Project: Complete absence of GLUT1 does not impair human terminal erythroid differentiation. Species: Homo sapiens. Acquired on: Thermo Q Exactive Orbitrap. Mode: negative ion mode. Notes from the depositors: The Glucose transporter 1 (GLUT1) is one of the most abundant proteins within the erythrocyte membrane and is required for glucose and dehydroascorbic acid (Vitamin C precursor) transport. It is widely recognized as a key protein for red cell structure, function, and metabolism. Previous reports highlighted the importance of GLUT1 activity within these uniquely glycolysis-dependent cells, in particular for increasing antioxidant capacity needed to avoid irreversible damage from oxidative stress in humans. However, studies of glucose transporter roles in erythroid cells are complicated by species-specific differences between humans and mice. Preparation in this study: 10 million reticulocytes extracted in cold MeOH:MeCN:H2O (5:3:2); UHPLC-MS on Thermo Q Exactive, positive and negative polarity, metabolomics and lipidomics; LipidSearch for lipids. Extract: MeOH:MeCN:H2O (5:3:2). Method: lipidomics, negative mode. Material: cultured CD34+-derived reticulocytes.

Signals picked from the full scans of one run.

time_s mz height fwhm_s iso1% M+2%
122 209.191 1.7e4 2 - -
122 445.296 1.6e4 4 - -
122 267.233 1.3e4 4 - -
122 1157.169 1.1e4 5 - -
123 420.243 3.9e4 2 - -
123 436.343 3.3e4 2 - -
123 489.343 2.3e4 3 - -
123 953.457 2.2e4 2 - -
123 481.258 2.2e4 4 - -
123 623.165 2.0e4 2 - -
123 373.045 1.8e4 8 - -
123 347.223 6.1e4 2 - -
123 544.305 4.8e4 4 34 -
123 897.430 2.0e4 2 - -
123 223.020 1.4e4 4 - -
123 457.191 7.9e4 2 29 -
123 364.226 3.8e4 11 - -
123 299.223 3.1e4 7 - -
123 392.148 3.0e4 2 - -
123 385.187 2.8e4 3 - -
123 408.143 2.5e4 3 - -
123 538.197 2.4e4 2 - -
123 407.265 2.2e4 3 - -
123 706.412 2.0e4 2 - -
123 321.208 1.6e4 3 - -
123 345.244 1.3e4 3 - -
123 162.019 1.2e4 6 - -
124 619.289 1.5e5 3 29 -
124 429.333 8.4e4 3 - -
124 319.228 7.2e4 3 - -
124 429.301 4.9e4 2 - -
124 547.307 4.8e4 2 - -
124 445.317 1.8e4 2 - -
124 691.218 3.1e4 25 - -
124 595.289 2.7e4 2 - -
124 213.113 1.4e4 38 - -
125 507.273 1.8e5 5 29 -
125 531.273 1.4e5 4 33 -
125 421.227 1.4e5 2 - -
125 306.077 7.0e4 3 - -
125 321.244 4.7e4 6 - -
125 495.367 4.4e4 2 - -
125 352.116 3.2e4 3 - -
125 929.579 2.8e4 2 - -
125 368.111 2.4e4 2 - -
125 375.291 1.9e4 2 - -
125 462.227 1.6e4 2 - -
125 906.570 1.5e4 8 - -
125 209.093 1.3e4 6 - -
125 674.184 8.7e4 28 46 11
125 281.173 8.0e4 3 - -
125 235.170 7.4e4 3 - -
125 611.037 7.3e4 2 - -
125 585.344 4.1e4 2 - -
125 323.190 3.4e4 2 - -
125 337.185 3.2e4 6 - -
125 632.173 2.7e4 25 - -
125 601.339 2.4e4 3 - -
126 365.233 1.9e5 2 24 -
126 333.156 1.4e5 2 - -
126 392.157 7.5e4 2 - -
126 761.391 7.3e4 2 51 -
126 555.273 5.3e4 4 31 -
126 220.146 5.3e4 3 - -
126 375.167 5.2e4 2 - -
126 365.138 4.5e4 2 - -
126 602.333 2.5e4 3 - -
126 197.851 1.9e4 37 - -
126 225.926 1.7e4 41 - -
126 341.181 1.7e4 2 - -
126 1028.156 1.4e4 15 - -
126 141.053 1.3e4 10 - -
126 131.034 1.1e4 3 - -
126 152.082 1.1e4 5 - -
126 173.045 1.0e4 6 - -
126 263.165 1.3e5 4 16 -
126 567.297 1.0e5 4 37 -
126 283.228 8.3e4 12 - -
126 333.244 7.2e4 2 - -
126 526.315 5.7e4 2 - -
126 498.263 5.3e4 4 32 -
126 271.171 3.5e4 2 - -
126 206.094 1.9e4 7 - -
126 923.447 1.9e4 3 - -
126 769.378 1.8e4 2 - -
126 257.103 1.7e4 4 - -
126 403.286 1.5e4 6 - -
126 586.167 1.4e4 5 - -
126 238.948 1.3e4 34 - -
126 224.129 1.2e4 5 - -
126 151.039 1.1e4 6 - -
126 239.165 1.0e4 5 - -
127 690.215 8.2e4 19 - -
127 694.358 8.0e4 3 41 -
127 570.322 2.7e4 5 - -
127 589.339 2.5e4 4 - -
127 940.575 1.8e4 2 - -
127 690.179 1.5e4 12 - -
127 215.128 1.5e4 34 - -
127 367.285 1.4e4 6 - -
